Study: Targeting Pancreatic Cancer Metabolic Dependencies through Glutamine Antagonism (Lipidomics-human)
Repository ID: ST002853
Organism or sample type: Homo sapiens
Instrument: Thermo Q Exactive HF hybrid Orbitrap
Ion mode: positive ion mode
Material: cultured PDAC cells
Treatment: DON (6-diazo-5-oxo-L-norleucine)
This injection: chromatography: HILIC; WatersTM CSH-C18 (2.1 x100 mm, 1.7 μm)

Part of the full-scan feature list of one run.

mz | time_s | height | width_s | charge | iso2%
117.0575 | 489 | 7.4e4 | 15 | - | -
157.0759 | 489 | 6.0e4 | 10 | - | -
219.0761 | 489 | 4.5e4 | 8 | - | -
160.0756 | 489 | 4.4e4 | 12 | - | -
105.0526 | 489 | 3.2e4 | 6 | - | -
343.0685 | 489 | 3.2e4 | 23 | - | -
170.0601 | 490 | 2.0e5 | 18 | 1 | -
261.1441 | 490 | 1.9e5 | 17 | 1 | -
121.4468 | 490 | 1.4e5 | 17 | - | -
143.0729 | 490 | 9.3e4 | 15 | - | -
121.4704 | 490 | 9.3e4 | 16 | - | -
142.0651 | 490 | 7.3e4 | 14 | - | -
77.7624 | 490 | 7.1e4 | 9 | - | -
91.0548 | 490 | 6.5e4 | 18 | - | -
108.0604 | 490 | 5.2e4 | 15 | - | -
392.0942 | 490 | 4.9e4 | 17 | - | -
158.0763 | 490 | 4.8e4 | 15 | - | -
121.5139 | 490 | 4.7e4 | 9 | - | -
409.1862 | 490 | 4.5e4 | 11 | - | -
74.0242 | 490 | 3.9e4 | 18 | - | -
272.1251 | 490 | 2.9e4 | 15 | - | -
207.1241 | 490 | 2.8e4 | 47 | - | -
105.9540 | 490 | 2.8e4 | 17 | - | -
77.7514 | 491 | 9.5e4 | 9 | - | -
121.4917 | 491 | 9.2e4 | 5 | - | -
198.0630 | 491 | 2.9e4 | 35 | - | -
259.0202 | 491 | 2.6e4 | 11 | - | -
188.1183 | 492 | 1.8e5 | 8 | 1 | -
414.0761 | 492 | 4.1e4 | 12 | - | -
421.1490 | 492 | 2.9e4 | 14 | - | -
205.0453 | 494 | 1.2e5 | 18 | - | -
77.7279 | 494 | 6.5e4 | 9 | - | -
284.0703 | 494 | 6.0e4 | 17 | - | -
178.0864 | 495 | 1.5e5 | 12 | 1 | -
445.1641 | 495 | 2.6e4 | 23 | - | -
147.9839 | 495 | 2.5e4 | 38 | - | -
138.0549 | 496 | 1.0e5 | 14 | - | -
110.0717 | 496 | 5.0e4 | 64 | - | -
233.9147 | 496 | 3.7e4 | 12 | - | -
143.0398 | 496 | 2.5e4 | 57 | - | -
164.0920 | 498 | 1.7e5 | 14 | - | -
151.0966 | 498 | 5.9e4 | 64 | - | -
103.9559 | 498 | 5.0e4 | 48 | - | -
244.0793 | 498 | 4.2e4 | 15 | - | -
216.0301 | 499 | 3.6e4 | 20 | - | -
283.0362 | 499 | 2.8e4 | 15 | - | -
112.0292 | 500 | 4.1e4 | 10 | - | -
145.0473 | 500 | 3.2e4 | 14 | - | -
173.0423 | 502 | 9.8e4 | 16 | - | -
112.0722 | 502 | 5.0e4 | 5 | - | -
157.0963 | 502 | 2.6e4 | 20 | - | -
487.1774 | 503 | 7.2e4 | 15 | 1 | -
477.1618 | 503 | 5.8e4 | 15 | - | -
509.1593 | 503 | 3.2e4 | 12 | - | -
204.0870 | 503 | 2.7e4 | 23 | - | -
282.0483 | 505 | 1.2e5 | 16 | - | -
146.0272 | 505 | 7.1e4 | 23 | - | -
258.1195 | 505 | 3.5e4 | 18 | - | -
170.1178 | 505 | 2.7e4 | 40 | - | -
148.0428 | 506 | 1.3e5 | 19 | - | -
187.1080 | 506 | 1.3e5 | 20 | 1 | -
144.0337 | 507 | 7.1e4 | 12 | - | -
121.4917 | 507 | 4.5e4 | 11 | - | -
120.1022 | 509 | 4.9e4 | 23 | - | -
121.4666 | 509 | 2.9e4 | 18 | - | -
126.0553 | 510 | 2.1e5 | 15 | 1 | -
194.0536 | 510 | 5.0e4 | 12 | - | -
77.7275 | 510 | 3.9e4 | 5 | - | -
99.0445 | 510 | 2.6e4 | 15 | - | -
70.0660 | 511 | 2.1e5 | 15 | - | -
68.0504 | 511 | 3.8e4 | 14 | - | -
98.0434 | 513 | 1.3e5 | 12 | - | -
74.0245 | 513 | 3.9e4 | 14 | - | -
99.0576 | 513 | 2.8e4 | 14 | - | -
146.1653 | 514 | 8.0e4 | 67 | - | -
162.9293 | 514 | 6.6e4 | 26 | - | -
100.0398 | 514 | 4.2e4 | 22 | - | -
77.7280 | 514 | 3.5e4 | 8 | - | -
786.1638 | 514 | 2.7e4 | 15 | - | -
203.9558 | 514 | 2.4e4 | 19 | - | -
217.0684 | 515 | 1.2e5 | 15 | - | -
98.0782 | 515 | 1.1e5 | 18 | - | -
96.9580 | 515 | 6.9e4 | 29 | - | -
202.9217 | 515 | 4.9e4 | 22 | - | -
77.7507 | 515 | 3.4e4 | 12 | - | -
171.9596 | 515 | 3.3e4 | 27 | - | -
136.9501 | 515 | 2.6e4 | 11 | - | -
145.0135 | 515 | 2.6e4 | 31 | - | -
144.9276 | 517 | 3.4e4 | 26 | - | -
137.9840 | 519 | 6.0e4 | 26 | - | -
254.0747 | 519 | 3.4e4 | 5 | - | -
284.1965 | 519 | 3.0e4 | 64 | - | -
165.9826 | 519 | 2.5e4 | 57 | - | -
217.1182 | 521 | 1.2e5 | 20 | - | -
172.1334 | 521 | 3.6e4 | 17 | - | -
229.1546 | 521 | 2.6e4 | 19 | - | -
127.1232 | 522 | 3.5e4 | 23 | - | -
265.0104 | 522 | 3.2e4 | 11 | - | -
86.0608 | 524 | 9.1e4 | 60 | - | -
148.0970 | 524 | 8.7e4 | 12 | - | -
171.1494 | 524 | 7.9e4 | 56 | - | -
254.0752 | 524 | 4.9e4 | 11 | - | -
313.0313 | 524 | 4.6e4 | 11 | - | -
280.2361 | 524 | 4.3e4 | 16 | - | -
117.0662 | 524 | 2.9e4 | 17 | - | -
145.0139 | 524 | 2.5e4 | 26 | - | -
189.0248 | 525 | 1.1e5 | 12 | - | -
99.0558 | 525 | 5.5e4 | 21 | - | -
84.0451 | 525 | 4.3e4 | 20 | - | -
257.1233 | 525 | 4.3e4 | 14 | - | -
214.0824 | 525 | 3.8e4 | 19 | - | -
359.2398 | 525 | 3.6e4 | 12 | - | -
233.9147 | 525 | 3.5e4 | 23 | - | -
235.9131 | 525 | 3.5e4 | 11 | - | -
295.0216 | 525 | 3.3e4 | 10 | - | -
144.9510 | 525 | 2.7e4 | 47 | - | -
256.9976 | 526 | 2.1e5 | 11 | 1 | -
279.0561 | 526 | 2.0e5 | 15 | 1 | -
338.1551 | 526 | 2.0e5 | 13 | 1 | -
384.1233 | 526 | 1.2e5 | 14 | 1 | -
129.1024 | 526 | 1.0e5 | 12 | - | -
507.1235 | 526 | 9.2e4 | 11 | - | -
314.0653 | 526 | 9.0e4 | 15 | - | -
338.0694 | 526 | 4.7e4 | 15 | - | -
130.0501 | 526 | 4.4e4 | 16 | - | -
366.1865 | 526 | 4.1e4 | 12 | - | -
281.1471 | 526 | 3.9e4 | 11 | - | -
265.1446 | 526 | 3.1e4 | 22 | - | -
261.0888 | 526 | 3.0e4 | 16 | - | -
215.0663 | 526 | 2.9e4 | 11 | - | -
383.1270 | 526 | 2.8e4 | 11 | - | -
339.0656 | 528 | 1.9e5 | 15 | 1 | -
257.1460 | 528 | 1.5e5 | 9 | - | -
127.0505 | 528 | 1.2e5 | 20 | - | -
77.7293 | 528 | 7.7e4 | 5 | - | -
121.4700 | 528 | 6.1e4 | 9 | - | -
132.0657 | 528 | 5.7e4 | 8 | - | -
224.0343 | 528 | 4.1e4 | 16 | - | -
218.0658 | 528 | 4.0e4 | 16 | - | -
240.1083 | 528 | 3.2e4 | 12 | - | -
529.1061 | 528 | 2.8e4 | 10 | - | -
491.1585 | 529 | 2.0e5 | 16 | - | -
118.1090 | 529 | 1.6e5 | 8 | - | -
206.1025 | 529 | 1.1e5 | 16 | - | -
114.0554 | 529 | 7.8e4 | 16 | - | -
96.0449 | 529 | 7.4e4 | 13 | - | -
121.4900 | 529 | 7.4e4 | 23 | - | -
121.4678 | 529 | 5.8e4 | 10 | - | -
280.0664 | 529 | 5.2e4 | 15 | - | -
77.7169 | 529 | 4.9e4 | 18 | - | -
104.0477 | 529 | 4.7e4 | 19 | - | -
272.9669 | 529 | 4.6e4 | 25 | - | -
97.0290 | 529 | 3.8e4 | 17 | - | -
174.0763 | 529 | 3.6e4 | 17 | - | -
115.0393 | 529 | 2.9e4 | 13 | - | -
200.0554 | 529 | 2.9e4 | 19 | - | -
359.6091 | 529 | 2.9e4 | 11 | - | -
84.0815 | 530 | 1.8e5 | 17 | - | -
72.0925 | 530 | 1.8e5 | 7 | - | -
371.1076 | 530 | 1.2e5 | 9 | 2 | -
77.7509 | 530 | 9.1e4 | 16 | - | -
121.4244 | 530 | 4.8e4 | 9 | - | -
133.0496 | 530 | 3.5e4 | 12 | - | -
356.0922 | 530 | 3.3e4 | 16 | - | -
499.1442 | 530 | 3.0e4 | 11 | - | -
347.2423 | 530 | 2.8e4 | 24 | - | -
254.0661 | 532 | 1.8e5 | 13 | 2 | -
103.0698 | 532 | 1.1e5 | 16 | - | -
103.0322 | 532 | 1.1e5 | 16 | - | -
77.7285 | 532 | 7.6e4 | 9 | - | -
361.0475 | 532 | 6.1e4 | 20 | - | -
456.1442 | 532 | 6.0e4 | 13 | - | -
121.5131 | 532 | 5.4e4 | 13 | - | -
213.1233 | 532 | 5.2e4 | 31 | - | -
270.1446 | 532 | 4.5e4 | 12 | - | -
235.0287 | 532 | 4.4e4 | 16 | - | -
235.1583 | 532 | 4.3e4 | 16 | - | -
412.0996 | 532 | 4.1e4 | 14 | - | -
256.1750 | 532 | 3.2e4 | 19 | - | -
115.0951 | 532 | 2.8e4 | 52 | - | -
89.1080 | 532 | 2.5e4 | 27 | - | -
121.4896 | 533 | 1.4e5 | 5 | - | -
166.0724 | 533 | 1.3e5 | 16 | - | -
77.7504 | 533 | 7.5e4 | 15 | - | -
77.7620 | 533 | 5.4e4 | 9 | - | -
237.0966 | 533 | 4.8e4 | 16 | - | -
215.0942 | 533 | 4.8e4 | 20 | - | -
275.0523 | 533 | 4.6e4 | 5 | - | -
145.0609 | 533 | 4.6e4 | 16 | - | -
242.5669 | 533 | 3.1e4 | 8 | - | -
121.4784 | 533 | 3.0e4 | 18 | - | -
203.1706 | 533 | 2.4e4 | 28 | - | -
258.0718 | 534 | 1.7e5 | 20 | - | -
390.1176 | 534 | 1.4e5 | 13 | 1 | -
121.4458 | 534 | 1.4e5 | 12 | - | -
212.0400 | 534 | 1.2e5 | 23 | - | -
77.7275 | 534 | 9.4e4 | 6 | - | -
121.4443 | 534 | 8.6e4 | 8 | - | -
77.7613 | 534 | 7.9e4 | 5 | - | -
543.1571 | 534 | 6.8e4 | 34 | - | -
396.1346 | 534 | 6.2e4 | 10 | - | -
547.1639 | 534 | 4.6e4 | 29 | - | -
118.3915 | 534 | 4.2e4 | 16 | - | -
310.1755 | 534 | 3.8e4 | 21 | - | -
760.5833 | 534 | 3.3e4 | 22 | - | -
258.0564 | 534 | 3.1e4 | 9 | - | -
732.5528 | 534 | 3.1e4 | 5 | - | -
279.1127 | 534 | 3.0e4 | 20 | - | -
485.6978 | 534 | 3.0e4 | 11 | - | -
331.5783 | 534 | 2.6e4 | 9 | - | -
485.8768 | 535 | 7.2e4 | 9 | - | -
117.7822 | 535 | 5.7e4 | 12 | 3 | -
256.0973 | 535 | 4.3e4 | 13 | - | -
262.0526 | 535 | 3.9e4 | 14 | - | -
492.1621 | 535 | 3.8e4 | 17 | - | -
77.0800 | 535 | 3.8e4 | 13 | - | -
204.2200 | 535 | 3.5e4 | 67 | - | -
72.0878 | 535 | 3.2e4 | 12 | - | -
188.0543 | 535 | 2.7e4 | 5 | - | -
122.0966 | 535 | 2.4e4 | 26 | - | -
80.0502 | 537 | 1.2e5 | 29 | - | -
83.0610 | 537 | 6.2e4 | 6 | - | -
195.5630 | 537 | 4.8e4 | 8 | - | -
209.1391 | 537 | 4.5e4 | 12 | - | -
196.0634 | 537 | 4.3e4 | 9 | - | -
439.0249 | 537 | 2.9e4 | 20 | - | -
77.7286 | 538 | 1.3e5 | 5 | - | -
77.7512 | 538 | 1.2e5 | 6 | - | -
73.0786 | 538 | 1.1e5 | 13 | - | -
121.4681 | 538 | 8.5e4 | 16 | - | -
77.7170 | 538 | 7.5e4 | 10 | - | -
121.5118 | 538 | 6.5e4 | 9 | - | -
159.1129 | 538 | 5.4e4 | 13 | - | -
77.7624 | 538 | 5.0e4 | 13 | - | -
320.1522 | 538 | 4.4e4 | 13 | - | -
264.0493 | 538 | 2.4e4 | 16 | - | -
256.9980 | 539 | 2.2e5 | 14 | - | -
123.0970 | 539 | 1.9e5 | 13 | - | -
314.1381 | 539 | 1.9e5 | 12 | 1 | -
238.0860 | 539 | 1.7e5 | 20 | - | -
212.1496 | 539 | 1.1e5 | 8 | - | -
336.1199 | 539 | 9.4e4 | 12 | - | -
152.0568 | 539 | 8.8e4 | 18 | - | -
390.1904 | 539 | 8.6e4 | 10 | - | -
96.0814 | 539 | 8.3e4 | 14 | - | -
414.1566 | 539 | 4.2e4 | 14 | - | -
434.1546 | 539 | 3.3e4 | 10 | - | -
146.0813 | 539 | 3.0e4 | 20 | - | -
301.1107 | 539 | 3.0e4 | 5 | - | -
396.2046 | 539 | 2.6e4 | 9 | - | -
119.0835 | 541 | 2.1e5 | 14 | 1 | -
162.0502 | 541 | 1.9e5 | 12 | - | -
121.4921 | 541 | 1.4e5 | 5 | - | -
76.0886 | 541 | 8.4e4 | 13 | - | -
257.0025 | 541 | 8.1e4 | 9 | - | -
284.0985 | 541 | 6.9e4 | 12 | - | -
168.0689 | 541 | 6.2e4 | 12 | - | -
273.1113 | 541 | 5.7e4 | 13 | - | -
140.0683 | 541 | 5.4e4 | 10 | - | -
469.1649 | 541 | 4.2e4 | 25 | - | -
237.0521 | 541 | 4.0e4 | 22 | - | -
117.7832 | 541 | 4.0e4 | 8 | - | -
273.1285 | 541 | 4.0e4 | 25 | - | -
319.0603 | 541 | 3.8e4 | 10 | - | -
235.9127 | 541 | 3.8e4 | 8 | - | -
412.1725 | 541 | 3.7e4 | 12 | - | -
173.0557 | 541 | 3.2e4 | 13 | - | -
284.1338 | 541 | 3.2e4 | 60 | - | -
77.7517 | 542 | 1.2e5 | 9 | - | -
121.4263 | 542 | 6.0e4 | 5 | - | -
83.0611 | 542 | 5.7e4 | 13 | - | -
356.2174 | 542 | 3.9e4 | 14 | - | -
117.8063 | 542 | 3.7e4 | 16 | - | -
118.3678 | 542 | 3.4e4 | 13 | - | -
115.0507 | 543 | 6.1e4 | 9 | - | -
388.1748 | 543 | 2.9e4 | 8 | - | -
110.0604 | 543 | 2.4e4 | 59 | - | -
118.0645 | 545 | 1.8e5 | 5 | - | -
121.4255 | 545 | 6.7e4 | 4 | - | -
133.0609 | 545 | 5.7e4 | 14 | - | -
410.1568 | 545 | 3.0e4 | 6 | - | -
93.4696 | 545 | 2.9e4 | 16 | - | -
77.7856 | 545 | 2.6e4 | 14 | - | -
116.1151 | 546 | 8.0e4 | 16 | - | -
224.0584 | 546 | 5.1e4 | 16 | - | -
240.1420 | 546 | 2.8e4 | 6 | - | -
148.0717 | 546 | 2.8e4 | 13 | - | -
77.7285 | 547 | 1.5e5 | 5 | - | -
350.1551 | 547 | 1.2e5 | 13 | - | -
306.0805 | 547 | 1.2e5 | 14 | - | -
115.7756 | 547 | 8.4e4 | 10 | - | -
121.4021 | 547 | 4.6e4 | 30 | - | -
77.7052 | 547 | 3.7e4 | 14 | - | -
90.0556 | 547 | 2.4e4 | 9 | - | -
485.8882 | 548 | 1.1e5 | 12 | - | -
121.5143 | 548 | 9.7e4 | 9 | - | -
312.1226 | 548 | 7.4e4 | 10 | - | -
121.4712 | 548 | 7.4e4 | 15 | - | -
68.0501 | 548 | 5.0e4 | 9 | - | -
408.1407 | 548 | 3.6e4 | 10 | - | -
315.0285 | 548 | 2.6e4 | 13 | - | -
121.4908 | 550 | 2.1e5 | 12 | - | -
77.7631 | 550 | 1.1e5 | 5 | - | -
121.4440 | 550 | 6.1e4 | 15 | - | -
386.1592 | 550 | 4.7e4 | 10 | - | -
77.7411 | 550 | 4.4e4 | 14 | - | -
334.1047 | 550 | 3.2e4 | 10 | - | -
93.4715 | 550 | 3.1e4 | 28 | - | -
166.0484 | 550 | 2.9e4 | 9 | - | -
77.7346 | 550 | 2.9e4 | 33 | - | -
115.7744 | 551 | 2.1e5 | 10 | - | -
77.7500 | 551 | 2.1e5 | 5 | - | -
116.3687 | 551 | 1.9e5 | 11 | - | -
121.4676 | 551 | 1.7e5 | 6 | - | -
121.4460 | 551 | 1.6e5 | 10 | - | -
77.7620 | 551 | 1.5e5 | 9 | - | -
77.7167 | 551 | 1.4e5 | 5 | - | -
121.5123 | 551 | 1.1e5 | 16 | - | -
121.4239 | 551 | 1.1e5 | 6 | - | -
71.0629 | 551 | 7.6e4 | 17 | - | -
140.0213 | 551 | 5.1e4 | 5 | - | -
77.7392 | 551 | 4.7e4 | 18 | - | -
77.7735 | 551 | 4.0e4 | 20 | - | -
121.5351 | 551 | 3.5e4 | 19 | - | -
215.9976 | 551 | 3.4e4 | 13 | - | -
77.7451 | 551 | 3.1e4 | 30 | - | -
71.0726 | 551 | 2.6e4 | 16 | - | -
237.1472 | 551 | 2.4e4 | 8 | - | -
77.7286 | 552 | 1.9e5 | 9 | - | -
121.4890 | 552 | 8.6e4 | 15 | - | -
121.4706 | 552 | 8.3e4 | 6 | - | -
194.0479 | 552 | 7.7e4 | 11 | - | -
79.0424 | 552 | 7.5e4 | 30 | - | -
120.1021 | 552 | 6.4e4 | 26 | - | -
203.1390 | 552 | 6.3e4 | 13 | - | -
485.7017 | 552 | 6.0e4 | 16 | - | -
406.1257 | 552 | 5.9e4 | 8 | - | -
154.0266 | 552 | 5.5e4 | 11 | - | -
85.0767 | 552 | 5.4e4 | 12 | - | -
338.0742 | 552 | 5.0e4 | 8 | - | -
408.1103 | 552 | 4.8e4 | 9 | - | -
244.0939 | 552 | 4.6e4 | 19 | - | -
77.7748 | 552 | 3.8e4 | 29 | - | -
256.1752 | 552 | 3.3e4 | 39 | - | -
428.1074 | 552 | 3.2e4 | 9 | - | -
86.9566 | 552 | 3.0e4 | 22 | - | -
77.7624 | 554 | 1.6e5 | 7 | - | -
384.1430 | 554 | 1.6e5 | 8 | - | -
77.7173 | 554 | 1.5e5 | 9 | - | -
310.1068 | 554 | 1.5e5 | 9 | - | -
236.0703 | 554 | 1.4e5 | 12 | - | -
261.1441 | 554 | 1.0e5 | 19 | - | -
231.1337 | 554 | 7.8e4 | 9 | - | -
219.0188 | 554 | 6.5e4 | 12 | - | -
279.0929 | 554 | 6.2e4 | 12 | - | -
71.0734 | 554 | 4.9e4 | 12 | - | -
77.7458 | 554 | 4.6e4 | 13 | - | -
221.0168 | 554 | 4.0e4 | 16 | - | -
121.4861 | 554 | 3.8e4 | 28 | - | -
77.7853 | 554 | 3.7e4 | 24 | - | -
390.1568 | 554 | 3.5e4 | 9 | - | -
293.0469 | 554 | 3.3e4 | 9 | - | -
77.7511 | 555 | 2.3e5 | 7 | - | -
117.0509 | 555 | 2.3e5 | 18 | - | -
285.0824 | 555 | 1.8e5 | 16 | - | -
115.7977 | 555 | 1.4e5 | 12 | - | -
485.8840 | 555 | 1.3e5 | 11 | - | -
174.1601 | 555 | 1.3e5 | 14 | - | -
116.3451 | 555 | 1.2e5 | 12 | - | -
121.4241 | 555 | 1.2e5 | 7 | - | -
121.5135 | 555 | 1.1e5 | 13 | - | -
116.3678 | 555 | 9.6e4 | 17 | - | -
157.0972 | 555 | 9.3e4 | 16 | - | -
77.7059 | 555 | 7.5e4 | 7 | - | -
269.0807 | 555 | 6.9e4 | 12 | - | -
486.0552 | 555 | 6.6e4 | 16 | - | -
172.1332 | 555 | 6.3e4 | 20 | - | -
121.5023 | 555 | 6.1e4 | 16 | - | -
297.0788 | 555 | 6.0e4 | 25 | - | -
77.7403 | 555 | 5.8e4 | 11 | - | -
77.7560 | 555 | 5.4e4 | 9 | - | -
111.0921 | 555 | 5.1e4 | 22 | - | -
121.4036 | 555 | 4.5e4 | 36 | - | -
329.0460 | 555 | 4.5e4 | 9 | - | -
253.1160 | 555 | 4.3e4 | 8 | - | -
77.7326 | 555 | 3.8e4 | 11 | - | -
121.5574 | 555 | 3.7e4 | 17 | - | -
192.5758 | 555 | 3.7e4 | 11 | - | -
121.4525 | 555 | 3.6e4 | 15 | - | -
77.7454 | 555 | 3.5e4 | 30 | - | -
93.4732 | 555 | 3.5e4 | 11 | - | -
165.1135 | 555 | 3.2e4 | 13 | - | -
74.0241 | 555 | 3.2e4 | 18 | - | -
77.6954 | 555 | 3.0e4 | 17 | - | -
86.9557 | 555 | 3.0e4 | 26 | - | -
77.7678 | 555 | 3.0e4 | 17 | - | -
98.0718 | 555 | 3.0e4 | 53 | - | -
77.7516 | 556 | 2.0e5 | 15 | - | -
121.4685 | 556 | 1.6e5 | 17 | - | -
121.9584 | 556 | 1.2e5 | 10 | - | -
